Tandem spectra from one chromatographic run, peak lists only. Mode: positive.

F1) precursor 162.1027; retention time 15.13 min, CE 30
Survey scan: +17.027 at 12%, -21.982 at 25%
peak_mz	relative abundance
162.1027	1000
121.0165	82
99.9383	82
139.0274	73
109.1020	63

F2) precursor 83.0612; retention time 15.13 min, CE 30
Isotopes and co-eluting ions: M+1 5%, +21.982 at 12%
peak_mz	relative abundance
83.0610	1000
69.0451	467

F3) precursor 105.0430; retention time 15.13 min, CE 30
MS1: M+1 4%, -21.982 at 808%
peak_mz	relative abundance
64.0168	1000
60.0816	232
58.0661	192

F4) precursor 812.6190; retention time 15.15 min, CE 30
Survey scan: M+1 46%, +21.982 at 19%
peak_mz	relative abundance
184.0744	1000
86.0975	82
185.0777	35
125.0011	30
146.9826	24

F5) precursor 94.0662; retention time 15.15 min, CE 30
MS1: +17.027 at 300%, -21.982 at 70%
peak_mz	relative abundance
94.0663	1000
54.0351	193
71.0301	123
80.0355	74
86.9187	16
73.8852	15

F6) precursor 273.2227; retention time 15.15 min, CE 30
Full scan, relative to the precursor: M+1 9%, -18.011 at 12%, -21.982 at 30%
peak_mz	relative abundance
255.2123	1000
159.1185	836
175.1493	419
147.1181	356
95.0870	352
93.0714	314
145.1019	279
161.1330	270
135.1178	256
119.0866	250
81.0714	210
69.9197	209
147.9227	194
72.8823	176

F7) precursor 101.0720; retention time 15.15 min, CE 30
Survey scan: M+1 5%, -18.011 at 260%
peak_mz	relative abundance
60.0452	1000
59.0614	400

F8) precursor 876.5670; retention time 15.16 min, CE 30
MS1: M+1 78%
peak_mz	relative abundance
146.9821	1000
625.5136	363
603.5357	284
86.0970	264
626.5120	127
604.5336	43
599.6437	36
81.0707	31
307.8350	31
185.1035	30
175.9472	30

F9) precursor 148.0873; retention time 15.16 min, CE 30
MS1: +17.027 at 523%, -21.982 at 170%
peak_mz	relative abundance
123.9649	1000
148.0868	390
64.9281	236
84.0450	144
124.9682	103
130.0502	41
102.9577	28
124.0146	27
56.0061	23

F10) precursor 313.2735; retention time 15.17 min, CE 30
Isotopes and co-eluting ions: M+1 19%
peak_mz	relative abundance
57.0708	1000
71.0864	915
85.1019	562
95.0862	464
313.2750	413
57.0344	357
81.0705	289
83.0862	250
109.1018	239
69.0706	195
67.0552	158
97.1019	147
123.1174	103
257.2461	82
55.0551	80
89.0602	59
103.0756	57
239.2366	29

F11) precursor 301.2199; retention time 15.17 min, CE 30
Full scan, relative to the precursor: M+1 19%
peak_mz	relative abundance
69.0708	1000
83.0864	878
97.1021	654
111.1177	517
234.2091	498
163.0488	489
95.0868	487
173.9740	482
160.0271	452

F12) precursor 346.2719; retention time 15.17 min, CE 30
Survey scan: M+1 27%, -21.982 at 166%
peak_mz	relative abundance
346.2722	1000
165.7182	145
100.3600	143
90.7080	137
71.4414	136
75.5074	132
164.1570	126

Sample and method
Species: Zea mays
MS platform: Thermo Q Exactive Orbitrap
Method: positive mode
Material: Maize kernel
Time: 16 days after pollination
Treatment: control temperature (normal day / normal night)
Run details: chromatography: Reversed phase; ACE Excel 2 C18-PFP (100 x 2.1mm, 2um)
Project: 2014 Biotron Experiment Metabolites
